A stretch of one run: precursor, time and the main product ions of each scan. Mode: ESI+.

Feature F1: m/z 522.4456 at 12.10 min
|| mz || Rel. Int. ||
|| 520.822 || 641 ||
|| 520.581 || 831 ||
|| 520.540 || 408 ||
|| 519.324 || 386 ||
|| 503.309 || 474 ||
|| 495.287 || 372 ||
|| 485.283 || 408 ||
|| 476.949 || 430 ||
|| 455.312 || 547 ||
|| 398.708 || 365 ||
|| 388.865 || 561 ||
|| 320.862 || 693 ||
|| 298.352 || 401 ||
|| 271.320 || 561 ||
|| 271.115 || 430 ||
|| 270.318 || 999 ||
|| 267.278 || 386 ||
|| 266.115 || 401 ||

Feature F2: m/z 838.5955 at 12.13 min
|| mz || Rel. Int. ||
|| 838.595 || 58 ||
|| 772.505 || 70 ||
|| 770.851 || 52 ||
|| 702.859 || 260 ||
|| 635.870 || 54 ||
|| 634.876 || 137 ||
|| 567.893 || 50 ||
|| 566.888 || 283 ||
|| 498.897 || 130 ||
|| 494.587 || 48 ||
|| 469.932 || 60 ||
|| 430.916 || 222 ||
|| 364.990 || 58 ||
|| 362.925 || 185 ||
|| 294.954 || 49 ||
|| 265.970 || 68 ||
|| 226.952 || 999 ||
|| 158.966 || 171 ||

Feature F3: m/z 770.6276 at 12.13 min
|| mz || Rel. Int. ||
|| 736.960 || 91 ||
|| 702.860 || 81 ||
|| 701.402 || 77 ||
|| 634.872 || 122 ||
|| 566.886 || 292 ||
|| 498.899 || 357 ||
|| 494.568 || 77 ||
|| 430.914 || 319 ||
|| 393.215 || 126 ||
|| 362.929 || 208 ||
|| 299.144 || 84 ||
|| 295.187 || 69 ||
|| 242.945 || 71 ||
|| 234.983 || 69 ||
|| 227.955 || 89 ||
|| 227.010 || 82 ||
|| 226.950 || 999 ||
|| 158.965 || 207 ||

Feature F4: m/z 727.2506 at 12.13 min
|| mz || Rel. Int. ||
|| 725.519 || 999 ||
|| 725.434 || 441 ||
|| 687.451 || 338 ||
|| 686.441 || 302 ||
|| 685.432 || 984 ||
|| 657.354 || 328 ||
|| 645.351 || 246 ||
|| 481.254 || 241 ||
|| 430.913 || 236 ||
|| 392.879 || 236 ||
|| 361.273 || 256 ||
|| 252.875 || 230 ||
|| 227.121 || 225 ||
|| 226.953 || 630 ||
|| 218.921 || 230 ||
|| 189.167 || 261 ||
|| 158.962 || 251 ||
|| 150.129 || 292 ||

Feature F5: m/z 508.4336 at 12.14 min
|| mz || Rel. Int. ||
|| 469.328 || 925 ||
|| 468.369 || 543 ||
|| 468.184 || 543 ||
|| 441.299 || 962 ||
|| 439.251 || 999 ||
|| 439.154 || 876 ||
|| 437.236 || 826 ||
|| 424.281 || 752 ||
|| 417.108 || 580 ||
|| 373.668 || 567 ||
|| 304.974 || 715 ||
|| 302.977 || 715 ||
|| 287.150 || 666 ||
|| 261.138 || 543 ||
|| 256.303 || 728 ||
|| 256.263 || 580 ||
|| 226.952 || 555 ||
|| 177.110 || 654 ||

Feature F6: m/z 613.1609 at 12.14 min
|| mz || Rel. Int. ||
|| 611.660 || 999 ||
|| 610.360 || 611 ||
|| 610.175 || 517 ||
|| 609.650 || 505 ||
|| 578.360 || 729 ||
|| 433.870 || 529 ||
|| 400.271 || 470 ||
|| 387.231 || 505 ||
|| 355.082 || 505 ||
|| 351.288 || 623 ||
|| 351.156 || 717 ||
|| 341.109 || 505 ||
|| 270.974 || 564 ||
|| 270.277 || 505 ||
|| 226.957 || 776 ||
|| 209.040 || 635 ||
|| 198.224 || 517 ||
|| 129.988 || 494 ||

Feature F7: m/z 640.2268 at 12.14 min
|| mz || Rel. Int. ||
|| 638.478 || 449 ||
|| 637.408 || 469 ||
|| 636.639 || 449 ||
|| 628.296 || 592 ||
|| 607.690 || 540 ||
|| 569.310 || 999 ||
|| 401.937 || 500 ||
|| 364.940 || 561 ||
|| 327.327 || 479 ||
|| 315.188 || 438 ||
|| 266.967 || 449 ||
|| 265.958 || 673 ||
|| 257.114 || 530 ||
|| 252.878 || 449 ||
|| 229.126 || 642 ||
|| 226.955 || 826 ||
|| 158.963 || 571 ||
|| 129.986 || 540 ||

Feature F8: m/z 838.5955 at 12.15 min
|| mz || Rel. Int. ||
|| 771.858 || 97 ||
|| 771.484 || 155 ||
|| 770.837 || 205 ||
|| 703.867 || 91 ||
|| 702.866 || 564 ||
|| 635.885 || 84 ||
|| 634.875 || 329 ||
|| 566.888 || 366 ||
|| 498.898 || 295 ||
|| 430.912 || 370 ||
|| 371.163 || 82 ||
|| 362.922 || 241 ||
|| 315.124 || 84 ||
|| 301.213 || 84 ||
|| 265.962 || 99 ||
|| 227.955 || 147 ||
|| 226.951 || 999 ||
|| 158.965 || 157 ||

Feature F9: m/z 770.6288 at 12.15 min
|| mz || Rel. Int. ||
|| 766.499 || 75 ||
|| 702.848 || 113 ||
|| 702.396 || 106 ||
|| 635.881 || 84 ||
|| 634.880 || 246 ||
|| 567.894 || 153 ||
|| 566.886 || 177 ||
|| 499.904 || 93 ||
|| 498.903 || 405 ||
|| 469.925 || 125 ||
|| 430.912 || 414 ||
|| 362.922 || 470 ||
|| 294.937 || 113 ||
|| 226.951 || 999 ||
|| 158.999 || 77 ||
|| 158.962 || 212 ||
|| 156.002 || 75 ||
|| 110.059 || 74 ||

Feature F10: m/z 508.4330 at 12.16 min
|| mz || Rel. Int. ||
|| 506.562 || 999 ||
|| 506.390 || 562 ||
|| 467.977 || 361 ||
|| 460.221 || 394 ||
|| 441.295 || 613 ||
|| 440.256 || 369 ||
|| 437.235 || 688 ||
|| 381.192 || 420 ||
|| 360.210 || 403 ||
|| 339.233 || 361 ||
|| 322.183 || 361 ||
|| 306.925 || 445 ||
|| 304.969 || 638 ||
|| 302.960 || 361 ||
|| 268.300 || 428 ||
|| 244.959 || 378 ||
|| 218.864 || 361 ||
|| 155.071 || 428 ||

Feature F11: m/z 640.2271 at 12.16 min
|| mz || Rel. Int. ||
|| 638.196 || 338 ||
|| 570.312 || 345 ||
|| 569.321 || 999 ||
|| 553.298 || 485 ||
|| 514.271 || 323 ||
|| 470.206 || 331 ||
|| 367.042 || 352 ||
|| 319.207 || 366 ||
|| 286.025 || 352 ||
|| 283.263 || 612 ||
|| 274.125 || 331 ||
|| 265.968 || 366 ||
|| 227.937 || 316 ||
|| 226.950 || 809 ||
|| 209.213 || 387 ||
|| 172.064 || 380 ||
|| 158.963 || 443 ||
|| 79.008 || 373 ||

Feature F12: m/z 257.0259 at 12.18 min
|| mz || Rel. Int. ||
|| 240.161 || 999 ||
|| 237.083 || 844 ||
|| 213.129 || 844 ||
|| 186.200 || 866 ||

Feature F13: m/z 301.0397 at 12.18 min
|| mz || Rel. Int. ||
|| 299.341 || 779 ||
|| 299.217 || 762 ||
|| 299.172 || 728 ||
|| 283.195 || 728 ||
|| 254.873 || 762 ||
|| 231.170 || 745 ||
|| 219.136 || 711 ||
|| 182.041 || 660 ||
|| 172.121 || 999 ||
|| 165.013 || 745 ||

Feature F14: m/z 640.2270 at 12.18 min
|| mz || Rel. Int. ||
|| 638.604 || 999 ||
|| 638.539 || 948 ||
|| 599.470 || 796 ||
|| 571.350 || 847 ||
|| 570.316 || 864 ||
|| 569.309 || 813 ||
|| 532.203 || 898 ||
|| 508.964 || 914 ||
|| 472.911 || 948 ||
|| 440.966 || 931 ||
|| 437.875 || 999 ||
|| 430.931 || 813 ||
|| 362.922 || 898 ||
|| 284.267 || 982 ||
|| 282.324 || 830 ||
|| 221.973 || 847 ||
|| 158.961 || 830 ||
|| 129.988 || 931 ||

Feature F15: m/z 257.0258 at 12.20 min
|| mz || Rel. Int. ||
|| 255.171 || 745 ||
|| 255.141 || 709 ||
|| 239.153 || 709 ||
|| 198.113 || 890 ||
|| 191.088 || 945 ||
|| 186.230 || 654 ||
|| 186.127 || 654 ||
|| 172.082 || 672 ||
|| 160.113 || 999 ||
|| 133.081 || 836 ||
|| 123.118 || 672 ||

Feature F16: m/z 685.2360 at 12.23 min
|| mz || Rel. Int. ||
|| 683.432 || 999 ||
|| 681.561 || 98 ||
|| 681.393 || 94 ||
|| 650.954 || 98 ||
|| 548.524 || 77 ||
|| 502.871 || 74 ||
|| 480.960 || 77 ||
|| 460.934 || 88 ||
|| 430.920 || 74 ||
|| 427.311 || 77 ||
|| 289.089 || 78 ||
|| 271.090 || 107 ||
|| 259.099 || 83 ||
|| 226.951 || 120 ||
|| 177.113 || 83 ||
|| 158.967 || 120 ||
|| 139.037 || 78 ||
|| 129.990 || 75 ||

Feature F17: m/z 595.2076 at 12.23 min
|| mz || Rel. Int. ||
|| 595.208 || 258 ||
|| 525.286 || 999 ||
|| 495.405 || 232 ||
|| 493.586 || 263 ||
|| 493.549 || 299 ||
|| 492.561 || 283 ||
|| 391.058 || 232 ||
|| 362.923 || 350 ||
|| 332.895 || 247 ||
|| 331.170 || 252 ||
|| 315.884 || 247 ||
|| 268.304 || 258 ||
|| 252.878 || 309 ||
|| 243.118 || 227 ||
|| 226.951 || 597 ||
|| 158.982 || 252 ||
|| 158.959 || 510 ||
|| 132.989 || 237 ||

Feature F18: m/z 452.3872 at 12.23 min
|| mz || Rel. Int. ||
|| 450.242 || 865 ||
|| 449.301 || 761 ||
|| 449.263 || 880 ||
|| 449.205 || 403 ||
|| 419.248 || 671 ||
|| 413.262 || 999 ||
|| 317.889 || 582 ||
|| 228.267 || 582 ||
|| 226.952 || 522 ||
|| 214.252 || 597 ||
|| 200.956 || 522 ||
|| 141.129 || 656 ||
|| 127.145 || 597 ||

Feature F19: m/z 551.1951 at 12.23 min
|| mz || Rel. Int. ||
|| 549.588 || 316 ||
|| 549.463 || 657 ||
|| 548.566 || 380 ||
|| 548.464 || 677 ||
|| 548.361 || 464 ||
|| 512.489 || 277 ||
|| 503.295 || 271 ||
|| 482.243 || 277 ||
|| 481.262 || 999 ||
|| 475.082 || 271 ||
|| 469.183 || 271 ||
|| 324.366 || 322 ||
|| 312.283 || 264 ||
|| 298.344 || 464 ||
|| 293.270 || 271 ||
|| 269.307 || 348 ||
|| 186.083 || 322 ||
|| 107.971 || 354 ||

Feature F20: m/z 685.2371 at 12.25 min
|| mz || Rel. Int. ||
|| 683.517 || 71 ||
|| 683.430 || 999 ||
|| 664.471 || 127 ||
|| 620.530 || 94 ||
|| 607.380 || 71 ||
|| 531.028 || 73 ||
|| 496.265 || 101 ||
|| 419.192 || 74 ||
|| 393.822 || 77 ||
|| 362.930 || 71 ||
|| 341.013 || 127 ||
|| 332.184 || 74 ||
|| 325.073 || 74 ||
|| 281.055 || 76 ||
|| 271.149 || 71 ||
|| 226.949 || 167 ||
|| 158.963 || 84 ||
|| 129.988 || 76 ||

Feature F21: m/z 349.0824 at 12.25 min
|| mz || Rel. Int. ||
|| 347.221 || 320 ||
|| 347.162 || 803 ||
|| 347.131 || 999 ||
|| 280.948 || 294 ||
|| 269.129 || 288 ||
|| 257.849 || 301 ||
|| 203.140 || 288 ||
|| 160.136 || 333 ||

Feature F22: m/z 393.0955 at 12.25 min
|| mz || Rel. Int. ||
|| 391.157 || 821 ||
|| 391.126 || 330 ||
|| 390.311 || 375 ||
|| 389.239 || 357 ||
|| 373.310 || 330 ||
|| 327.201 || 357 ||
|| 307.159 || 384 ||
|| 257.079 || 410 ||
|| 254.872 || 366 ||
|| 227.156 || 410 ||
|| 226.953 || 999 ||
|| 221.123 || 339 ||
|| 189.084 || 410 ||
|| 188.953 || 357 ||
|| 187.065 || 330 ||
|| 161.019 || 375 ||
|| 158.964 || 393 ||
|| 120.985 || 321 ||

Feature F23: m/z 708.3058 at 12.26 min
|| mz || Rel. Int. ||
|| 706.797 || 50 ||
|| 706.126 || 87 ||
|| 673.437 || 57 ||
|| 664.455 || 346 ||
|| 663.449 || 680 ||
|| 639.410 || 55 ||
|| 608.396 || 120 ||
|| 607.390 || 181 ||
|| 553.324 || 64 ||
|| 552.331 || 296 ||
|| 551.328 || 536 ||
|| 497.264 || 151 ||
|| 496.269 || 343 ||
|| 495.266 || 999 ||
|| 440.210 || 151 ||
|| 439.199 || 223 ||
|| 363.167 || 66 ||
|| 226.953 || 62 ||

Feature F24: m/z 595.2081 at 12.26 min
|| mz || Rel. Int. ||
|| 593.642 || 436 ||
|| 592.415 || 470 ||
|| 587.398 || 461 ||
|| 539.593 || 470 ||
|| 526.284 || 845 ||
|| 525.292 || 940 ||
|| 493.542 || 572 ||
|| 492.551 || 649 ||
|| 394.225 || 478 ||
|| 362.925 || 999 ||
|| 352.920 || 461 ||
|| 310.303 || 589 ||
|| 294.935 || 734 ||
|| 286.304 || 461 ||
|| 282.318 || 623 ||
|| 265.968 || 495 ||
|| 226.949 || 547 ||
|| 158.967 || 675 ||

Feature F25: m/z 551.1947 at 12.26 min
|| mz || Rel. Int. ||
|| 549.467 || 169 ||
|| 548.570 || 353 ||
|| 548.468 || 169 ||
|| 535.555 || 187 ||
|| 514.321 || 169 ||
|| 503.242 || 201 ||
|| 486.379 || 152 ||
|| 481.264 || 999 ||
|| 464.520 || 226 ||
|| 464.406 || 176 ||
|| 365.111 || 180 ||
|| 310.310 || 205 ||
|| 282.317 || 180 ||
|| 271.144 || 155 ||
|| 259.109 || 176 ||
|| 191.178 || 173 ||
|| 158.970 || 155 ||
|| 109.099 || 176 ||

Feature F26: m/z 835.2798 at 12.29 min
|| mz || Rel. Int. ||
|| 833.495 || 67 ||
|| 772.468 || 76 ||
|| 771.488 || 117 ||
|| 770.845 || 83 ||
|| 702.861 || 229 ||
|| 668.984 || 61 ||
|| 634.873 || 158 ||
|| 566.892 || 202 ||
|| 499.891 || 56 ||
|| 498.905 || 95 ||
|| 430.910 || 106 ||
|| 359.891 || 72 ||
|| 294.936 || 142 ||
|| 265.966 || 57 ||
|| 228.954 || 58 ||
|| 226.953 || 773 ||
|| 177.142 || 107 ||
|| 173.079 || 999 ||

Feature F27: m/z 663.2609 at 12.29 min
|| mz || Rel. Int. ||
|| 608.387 || 389 ||
|| 607.385 || 661 ||
|| 552.329 || 150 ||
|| 551.331 || 216 ||
|| 496.267 || 506 ||
|| 495.265 || 999 ||
|| 456.837 || 101 ||
|| 440.208 || 360 ||
|| 439.200 || 852 ||
|| 384.137 || 82 ||
|| 383.142 || 223 ||
|| 362.923 || 119 ||
|| 327.075 || 97 ||
|| 309.182 || 71 ||
|| 294.932 || 86 ||
|| 226.951 || 316 ||
|| 136.059 || 141 ||
|| 104.077 || 100 ||

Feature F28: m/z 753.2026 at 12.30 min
|| mz || Rel. Int. ||
|| 751.536 || 61 ||
|| 750.513 || 70 ||
|| 712.374 || 82 ||
|| 711.375 || 281 ||
|| 710.383 || 199 ||
|| 709.378 || 352 ||
|| 694.360 || 66 ||
|| 687.437 || 203 ||
|| 686.434 || 365 ||
|| 685.511 || 93 ||
|| 685.434 || 999 ||
|| 684.433 || 99 ||
|| 683.427 || 58 ||
|| 663.448 || 86 ||
|| 419.245 || 61 ||
|| 385.978 || 59 ||
|| 226.949 || 102 ||
|| 94.065 || 139 ||

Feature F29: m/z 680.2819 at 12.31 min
|| mz || Rel. Int. ||
|| 677.453 || 75 ||
|| 677.413 || 67 ||
|| 665.455 || 228 ||
|| 664.456 || 657 ||
|| 663.451 || 999 ||
|| 608.392 || 63 ||
|| 607.390 || 132 ||
|| 552.328 || 113 ||
|| 551.327 || 328 ||
|| 498.269 || 45 ||
|| 497.271 || 63 ||
|| 496.268 || 230 ||
|| 495.264 || 703 ||
|| 440.201 || 90 ||
|| 439.202 || 249 ||
|| 384.158 || 49 ||
|| 383.139 || 91 ||
|| 200.951 || 53 ||

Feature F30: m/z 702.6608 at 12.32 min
|| mz || Rel. Int. ||
|| 663.448 || 257 ||
|| 639.405 || 89 ||
|| 607.399 || 107 ||
|| 566.887 || 338 ||
|| 551.332 || 221 ||
|| 498.900 || 336 ||
|| 495.262 || 479 ||
|| 439.198 || 160 ||
|| 432.919 || 140 ||
|| 430.912 || 999 ||
|| 401.930 || 110 ||
|| 384.154 || 84 ||
|| 362.928 || 409 ||
|| 294.937 || 190 ||
|| 265.965 || 106 ||
|| 226.951 || 980 ||
|| 197.968 || 87 ||
|| 158.963 || 401 ||

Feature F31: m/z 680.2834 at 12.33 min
|| mz || Rel. Int. ||
|| 665.454 || 160 ||
|| 664.458 || 506 ||
|| 663.452 || 999 ||
|| 663.152 || 55 ||
|| 608.385 || 102 ||
|| 607.384 || 123 ||
|| 552.327 || 131 ||
|| 551.326 || 301 ||
|| 497.269 || 44 ||
|| 496.266 || 308 ||
|| 495.264 || 979 ||
|| 440.202 || 120 ||
|| 439.202 || 310 ||
|| 384.141 || 80 ||
|| 383.148 || 56 ||
|| 296.196 || 45 ||
|| 226.950 || 56 ||
|| 158.966 || 46 ||

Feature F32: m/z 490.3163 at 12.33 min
|| mz || Rel. Int. ||
|| 490.323 || 372 ||
|| 487.323 || 398 ||
|| 487.282 || 469 ||
|| 483.985 || 372 ||
|| 473.248 || 380 ||
|| 447.905 || 372 ||
|| 384.147 || 416 ||
|| 374.091 || 416 ||
|| 354.893 || 363 ||
|| 347.144 || 407 ||
|| 242.280 || 999 ||
|| 237.111 || 389 ||
|| 226.952 || 743 ||
|| 218.923 || 345 ||
|| 173.078 || 460 ||
|| 158.964 || 425 ||
|| 126.972 || 398 ||
|| 63.980 || 513 ||

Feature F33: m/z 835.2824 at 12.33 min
|| mz || Rel. Int. ||
|| 771.485 || 69 ||
|| 702.862 || 100 ||
|| 634.874 || 80 ||
|| 566.890 || 129 ||
|| 498.900 || 59 ||
|| 430.914 || 107 ||
|| 362.928 || 125 ||
|| 315.195 || 41 ||
|| 303.237 || 44 ||
|| 294.940 || 70 ||
|| 247.163 || 41 ||
|| 226.951 || 434 ||
|| 222.920 || 41 ||
|| 176.141 || 63 ||
|| 174.080 || 45 ||
|| 173.079 || 999 ||
|| 158.963 || 100 ||
|| 90.975 || 42 ||

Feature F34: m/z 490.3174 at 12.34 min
|| mz || Rel. Int. ||
|| 488.478 || 663 ||
|| 488.324 || 554 ||
|| 487.818 || 369 ||
|| 487.434 || 378 ||
|| 487.358 || 689 ||
|| 487.317 || 999 ||
|| 446.329 || 537 ||
|| 427.123 || 378 ||
|| 415.201 || 369 ||
|| 362.925 || 403 ||
|| 354.845 || 395 ||
|| 352.901 || 747 ||
|| 347.127 || 420 ||
|| 315.150 || 563 ||
|| 242.286 || 470 ||
|| 226.954 || 537 ||
|| 216.914 || 412 ||
|| 185.048 || 361 ||

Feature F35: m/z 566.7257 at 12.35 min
|| mz || Rel. Int. ||
|| 564.599 || 98 ||
|| 564.554 || 81 ||
|| 529.302 || 82 ||
|| 510.562 || 93 ||
|| 431.924 || 94 ||
|| 430.914 || 424 ||
|| 363.939 || 125 ||
|| 362.930 || 675 ||
|| 297.927 || 84 ||
|| 294.937 || 244 ||
|| 284.284 || 84 ||
|| 282.314 || 89 ||
|| 265.959 || 141 ||
|| 254.282 || 106 ||
|| 226.951 || 999 ||
|| 197.972 || 86 ||
|| 159.975 || 84 ||
|| 158.964 || 479 ||

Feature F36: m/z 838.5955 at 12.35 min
|| mz || Rel. Int. ||
|| 771.468 || 107 ||
|| 770.843 || 120 ||
|| 703.858 || 108 ||
|| 702.864 || 231 ||
|| 685.440 || 87 ||
|| 567.892 || 189 ||
|| 566.895 || 451 ||
|| 537.914 || 90 ||
|| 498.899 || 133 ||
|| 430.912 || 338 ||
|| 408.991 || 87 ||
|| 362.923 || 139 ||
|| 265.959 || 142 ||
|| 226.951 || 999 ||
|| 176.143 || 107 ||
|| 174.083 || 124 ||
|| 173.078 || 888 ||
|| 158.967 || 164 ||

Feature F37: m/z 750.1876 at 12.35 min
|| mz || Rel. Int. ||
|| 748.416 || 47 ||
|| 747.854 || 56 ||
|| 746.850 || 76 ||
|| 712.380 || 250 ||
|| 711.379 || 562 ||
|| 710.384 || 539 ||
|| 709.379 || 999 ||
|| 696.345 || 45 ||
|| 693.352 || 73 ||
|| 687.446 || 47 ||
|| 686.436 || 189 ||
|| 685.431 || 503 ||
|| 684.436 || 50 ||
|| 664.458 || 142 ||
|| 551.337 || 65 ||
|| 496.275 || 54 ||
|| 495.264 || 82 ||
|| 226.955 || 54 ||

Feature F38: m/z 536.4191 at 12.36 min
|| mz || Rel. Int. ||
|| 534.577 || 656 ||
|| 534.424 || 270 ||
|| 534.364 || 288 ||
|| 533.572 || 527 ||
|| 533.363 || 300 ||
|| 532.865 || 325 ||
|| 492.443 || 276 ||
|| 477.485 || 362 ||
|| 453.786 || 288 ||
|| 451.786 || 442 ||
|| 415.034 || 300 ||
|| 340.356 || 313 ||
|| 318.801 || 276 ||
|| 284.294 || 889 ||
|| 265.964 || 999 ||
|| 240.269 || 258 ||
|| 226.951 || 785 ||
|| 129.986 || 258 ||

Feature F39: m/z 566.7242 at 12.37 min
|| mz || Rel. Int. ||
|| 565.195 || 151 ||
|| 564.608 || 117 ||
|| 519.221 || 176 ||
|| 498.232 || 97 ||
|| 430.909 || 527 ||
|| 425.214 || 103 ||
|| 362.926 || 918 ||
|| 322.348 || 115 ||
|| 294.941 || 176 ||
|| 289.255 || 115 ||
|| 268.300 || 105 ||
|| 265.967 || 139 ||
|| 256.270 || 125 ||
|| 254.285 || 111 ||
|| 226.952 || 999 ||
|| 158.967 || 357 ||
|| 107.090 || 105 ||
|| 105.073 || 127 ||

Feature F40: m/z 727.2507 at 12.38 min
|| mz || Rel. Int. ||
|| 688.439 || 18 ||
|| 687.443 || 113 ||
|| 686.438 || 427 ||
|| 685.436 || 999 ||
|| 226.948 || 11 ||

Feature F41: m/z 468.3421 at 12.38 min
|| mz || Rel. Int. ||
|| 466.535 || 450 ||
|| 466.312 || 79 ||
|| 465.325 || 85 ||
|| 452.479 || 82 ||
|| 451.471 || 345 ||
|| 450.530 || 77 ||
|| 450.466 || 999 ||
|| 433.439 || 172 ||
|| 415.430 || 114 ||
|| 367.374 || 79 ||
|| 265.960 || 350 ||
|| 255.251 || 82 ||
|| 226.950 || 80 ||
|| 219.224 || 85 ||
|| 153.835 || 80 ||
|| 137.127 || 79 ||
|| 129.988 || 90 ||
|| 125.098 || 92 ||

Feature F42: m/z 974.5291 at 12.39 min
|| mz || Rel. Int. ||
|| 838.833 || 219 ||
|| 770.864 || 201 ||
|| 702.862 || 344 ||
|| 634.879 || 121 ||
|| 566.878 || 171 ||
|| 559.275 || 119 ||
|| 498.910 || 163 ||
|| 430.913 || 346 ||
|| 363.926 || 100 ||
|| 362.978 || 139 ||
|| 362.930 || 474 ||
|| 315.104 || 109 ||
|| 295.983 || 109 ||
|| 265.964 || 105 ||
|| 227.955 || 179 ||
|| 226.952 || 999 ||
|| 216.926 || 155 ||
|| 158.962 || 105 ||

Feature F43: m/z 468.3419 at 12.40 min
|| mz || Rel. Int. ||
|| 466.533 || 999 ||
|| 465.314 || 59 ||
|| 451.470 || 193 ||
|| 450.466 || 412 ||
|| 428.308 || 59 ||
|| 427.285 || 58 ||
|| 381.399 || 65 ||
|| 380.387 || 93 ||
|| 373.203 || 58 ||
|| 360.359 || 72 ||
|| 268.272 || 68 ||
|| 265.962 || 204 ||
|| 226.948 || 106 ||
|| 137.130 || 54 ||
|| 129.989 || 57 ||
|| 128.143 || 68 ||
|| 121.099 || 58 ||
|| 100.084 || 74 ||

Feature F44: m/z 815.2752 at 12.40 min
|| mz || Rel. Int. ||
|| 813.665 || 135 ||
|| 811.433 || 95 ||
|| 752.565 || 95 ||
|| 719.864 || 99 ||
|| 709.378 || 116 ||
|| 685.443 || 142 ||
|| 542.967 || 107 ||
|| 453.285 || 95 ||
|| 362.928 || 112 ||
|| 301.203 || 99 ||
|| 230.991 || 110 ||
|| 226.953 || 270 ||
|| 163.033 || 112 ||
|| 158.970 || 99 ||
|| 151.130 || 247 ||
|| 150.127 || 999 ||
|| 135.112 || 94 ||
|| 130.989 || 97 ||

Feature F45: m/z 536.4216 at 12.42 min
|| mz || Rel. Int. ||
|| 534.499 || 338 ||
|| 481.260 || 324 ||
|| 472.799 || 373 ||
|| 453.787 || 464 ||
|| 429.265 || 345 ||
|| 361.816 || 394 ||
|| 332.977 || 373 ||
|| 315.182 || 317 ||
|| 284.303 || 605 ||
|| 281.053 || 507 ||
|| 265.961 || 999 ||
|| 256.264 || 591 ||
|| 254.293 || 324 ||
|| 226.950 || 619 ||
|| 198.867 || 345 ||
|| 197.978 || 338 ||
|| 157.099 || 338 ||
|| 148.924 || 324 ||

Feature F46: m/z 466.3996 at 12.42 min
|| mz || Rel. Int. ||
|| 464.774 || 371 ||
|| 464.305 || 443 ||
|| 463.777 || 650 ||
|| 463.291 || 999 ||
|| 450.464 || 763 ||
|| 433.445 || 293 ||
|| 294.944 || 285 ||
|| 294.899 || 357 ||
|| 265.964 || 614 ||
|| 242.288 || 457 ||
|| 227.962 || 414 ||
|| 226.951 || 735 ||
|| 190.970 || 293 ||
|| 158.973 || 278 ||
|| 129.991 || 435 ||
|| 127.148 || 607 ||
|| 121.099 || 307 ||
|| 107.967 || 293 ||

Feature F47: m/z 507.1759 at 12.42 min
|| mz || Rel. Int. ||
|| 505.394 || 253 ||
|| 504.802 || 309 ||
|| 504.287 || 247 ||
|| 490.529 || 264 ||
|| 463.253 || 269 ||
|| 442.298 || 253 ||
|| 439.258 || 269 ||
|| 438.246 || 489 ||
|| 437.236 || 999 ||
|| 433.250 || 342 ||
|| 387.236 || 303 ||
|| 381.182 || 286 ||
|| 373.220 || 264 ||
|| 338.377 || 342 ||
|| 284.305 || 247 ||
|| 271.322 || 258 ||
|| 158.975 || 382 ||
|| 156.073 || 269 ||

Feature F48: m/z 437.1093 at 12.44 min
|| mz || Rel. Int. ||
|| 435.216 || 539 ||
|| 434.426 || 539 ||
|| 434.285 || 999 ||
|| 422.283 || 500 ||
|| 419.197 || 591 ||
|| 393.291 || 526 ||
|| 371.159 || 500 ||
|| 364.725 || 552 ||
|| 321.142 || 513 ||
|| 320.137 || 657 ||
|| 298.970 || 526 ||
|| 287.144 || 500 ||
|| 252.874 || 500 ||
|| 243.933 || 605 ||
|| 184.888 || 578 ||
|| 181.194 || 513 ||
|| 149.023 || 526 ||
|| 122.100 || 578 ||

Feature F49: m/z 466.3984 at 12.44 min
|| mz || Rel. Int. ||
|| 464.785 || 201 ||
|| 464.522 || 319 ||
|| 464.304 || 415 ||
|| 463.780 || 438 ||
|| 463.280 || 999 ||
|| 453.739 || 219 ||
|| 452.485 || 201 ||
|| 450.513 || 205 ||
|| 450.463 || 379 ||
|| 430.247 || 319 ||
|| 338.175 || 219 ||
|| 265.956 || 342 ||
|| 226.953 || 246 ||
|| 192.179 || 274 ||
|| 158.966 || 233 ||
|| 121.106 || 233 ||
|| 120.033 || 219 ||
|| 99.065 || 228 ||

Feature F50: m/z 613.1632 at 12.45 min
|| mz || Rel. Int. ||
|| 611.401 || 999 ||
|| 611.341 || 763 ||
|| 610.567 || 583 ||
|| 576.406 || 708 ||
|| 531.172 || 583 ||
|| 521.574 || 610 ||
|| 477.238 || 638 ||
|| 474.932 || 625 ||
|| 405.842 || 583 ||
|| 320.857 || 597 ||
|| 303.169 || 610 ||
|| 283.328 || 736 ||
|| 282.321 || 791 ||
|| 268.002 || 583 ||
|| 256.959 || 583 ||
|| 226.953 || 944 ||
|| 144.912 || 736 ||
|| 142.935 || 625 ||

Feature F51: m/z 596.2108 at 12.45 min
|| mz || Rel. Int. ||
|| 594.656 || 492 ||
|| 592.554 || 442 ||
|| 575.562 || 435 ||
|| 558.552 || 392 ||
|| 538.590 || 535 ||
|| 525.293 || 813 ||
|| 519.821 || 400 ||
|| 493.562 || 471 ||
|| 491.773 || 364 ||
|| 460.868 || 371 ||
|| 430.919 || 607 ||
|| 362.927 || 999 ||
|| 320.873 || 407 ||
|| 254.290 || 778 ||
|| 226.951 || 599 ||
|| 220.201 || 378 ||
|| 158.964 || 564 ||
|| 149.023 || 371 ||

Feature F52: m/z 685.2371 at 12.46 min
|| mz || Rel. Int. ||
|| 683.545 || 88 ||
|| 683.433 || 999 ||
|| 681.397 || 77 ||
|| 640.643 || 69 ||
|| 615.545 || 137 ||
|| 614.549 || 107 ||
|| 583.330 || 68 ||
|| 566.880 || 83 ||
|| 489.294 || 71 ||
|| 413.199 || 88 ||
|| 362.921 || 77 ||
|| 336.931 || 79 ||
|| 309.988 || 68 ||
|| 303.133 || 69 ||
|| 226.950 || 267 ||
|| 197.927 || 91 ||
|| 158.968 || 83 ||
|| 150.140 || 68 ||

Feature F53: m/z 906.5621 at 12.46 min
|| mz || Rel. Int. ||
|| 906.556 || 113 ||
|| 904.563 || 224 ||
|| 903.556 || 213 ||
|| 770.857 || 110 ||
|| 702.861 || 105 ||
|| 634.873 || 164 ||
|| 566.885 || 294 ||
|| 498.902 || 81 ||
|| 494.560 || 90 ||
|| 430.911 || 119 ||
|| 362.924 || 269 ||
|| 294.940 || 95 ||
|| 269.263 || 70 ||
|| 265.957 || 100 ||
|| 228.958 || 76 ||
|| 227.953 || 113 ||
|| 226.951 || 999 ||
|| 129.991 || 74 ||

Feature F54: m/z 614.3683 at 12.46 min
|| mz || Rel. Int. ||
|| 612.318 || 730 ||
|| 570.594 || 628 ||
|| 568.565 || 692 ||
|| 545.327 || 666 ||
|| 544.547 || 564 ||
|| 536.570 || 564 ||
|| 508.569 || 576 ||
|| 498.897 || 794 ||
|| 430.913 || 704 ||
|| 283.255 || 551 ||
|| 282.311 || 820 ||
|| 275.930 || 589 ||
|| 255.225 || 653 ||
|| 238.904 || 845 ||
|| 228.951 || 589 ||
|| 226.951 || 999 ||
|| 201.072 || 615 ||
|| 158.965 || 615 ||

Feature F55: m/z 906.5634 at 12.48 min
|| mz || Rel. Int. ||
|| 904.568 || 286 ||
|| 903.556 || 350 ||
|| 838.837 || 133 ||
|| 770.848 || 423 ||
|| 703.862 || 129 ||
|| 702.867 || 288 ||
|| 635.884 || 110 ||
|| 634.876 || 377 ||
|| 566.882 || 351 ||
|| 498.900 || 236 ||
|| 476.207 || 108 ||
|| 430.911 || 427 ||
|| 362.927 || 351 ||
|| 362.284 || 100 ||
|| 294.939 || 192 ||
|| 227.954 || 133 ||
|| 226.952 || 999 ||
|| 158.966 || 271 ||

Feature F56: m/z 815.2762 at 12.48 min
|| mz || Rel. Int. ||
|| 812.672 || 259 ||
|| 789.192 || 269 ||
|| 788.510 || 238 ||
|| 787.868 || 269 ||
|| 770.844 || 309 ||
|| 679.079 || 259 ||
|| 614.558 || 259 ||
|| 430.909 || 517 ||
|| 378.905 || 243 ||
|| 362.926 || 639 ||
|| 337.070 || 218 ||
|| 267.122 || 223 ||
|| 226.950 || 999 ||
|| 202.987 || 446 ||
|| 200.942 || 223 ||
|| 158.961 || 446 ||
|| 150.126 || 669 ||
|| 132.987 || 228 ||

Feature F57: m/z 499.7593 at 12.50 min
|| mz || Rel. Int. ||
|| 497.832 || 35 ||
|| 497.564 || 51 ||
|| 496.573 || 240 ||
|| 458.945 || 62 ||
|| 457.318 || 37 ||
|| 457.259 || 37 ||
|| 456.310 || 42 ||
|| 430.910 || 40 ||
|| 429.173 || 35 ||
|| 362.925 || 122 ||
|| 294.938 || 120 ||
|| 241.269 || 34 ||
|| 227.955 || 61 ||
|| 226.951 || 999 ||
|| 184.888 || 65 ||
|| 158.963 || 261 ||
|| 109.088 || 38 ||
|| 90.980 || 42 ||

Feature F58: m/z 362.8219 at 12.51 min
|| mz || Rel. Int. ||
|| 361.278 || 86 ||
|| 361.144 || 86 ||
|| 360.362 || 61 ||
|| 360.242 || 67 ||
|| 305.158 || 66 ||
|| 294.977 || 67 ||
|| 294.938 || 74 ||
|| 241.186 || 74 ||
|| 227.956 || 60 ||
|| 226.952 || 999 ||
|| 225.983 || 75 ||
|| 210.087 || 84 ||
|| 185.016 || 71 ||
|| 172.116 || 84 ||
|| 160.966 || 54 ||
|| 158.964 || 691 ||
|| 90.976 || 71 ||
|| 56.952 || 54 ||

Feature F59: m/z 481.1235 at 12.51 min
|| mz || Rel. Int. ||
|| 478.775 || 225 ||
|| 478.321 || 153 ||
|| 478.277 || 164 ||
|| 476.138 || 178 ||
|| 469.948 || 146 ||
|| 442.290 || 257 ||
|| 441.297 || 999 ||
|| 416.225 || 189 ||
|| 413.273 || 210 ||
|| 343.411 || 189 ||
|| 331.192 || 139 ||
|| 292.746 || 136 ||
|| 213.190 || 157 ||
|| 209.038 || 175 ||
|| 201.070 || 132 ||
|| 162.906 || 136 ||
|| 157.995 || 132 ||
|| 141.158 || 139 ||

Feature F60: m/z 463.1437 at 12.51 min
|| mz || Rel. Int. ||
|| 430.914 || 205 ||
|| 426.255 || 286 ||
|| 417.142 || 194 ||
|| 415.193 || 221 ||
|| 394.224 || 135 ||
|| 393.208 || 216 ||
|| 381.154 || 248 ||
|| 362.930 || 448 ||
|| 361.187 || 270 ||
|| 337.164 || 227 ||
|| 270.978 || 221 ||
|| 269.101 || 297 ||
|| 256.965 || 265 ||
|| 242.282 || 232 ||
|| 226.950 || 999 ||
|| 210.121 || 232 ||
|| 158.961 || 448 ||
|| 127.143 || 211 ||

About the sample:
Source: Cyanobacteria
MS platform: maXis
Study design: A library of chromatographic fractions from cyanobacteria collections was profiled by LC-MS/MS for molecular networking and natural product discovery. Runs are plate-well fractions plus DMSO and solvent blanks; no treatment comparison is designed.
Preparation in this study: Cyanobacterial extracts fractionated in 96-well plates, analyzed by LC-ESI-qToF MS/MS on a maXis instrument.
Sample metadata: method: LC-ESI-qToF MS/MS, maXis
Title: Cyanobacteria
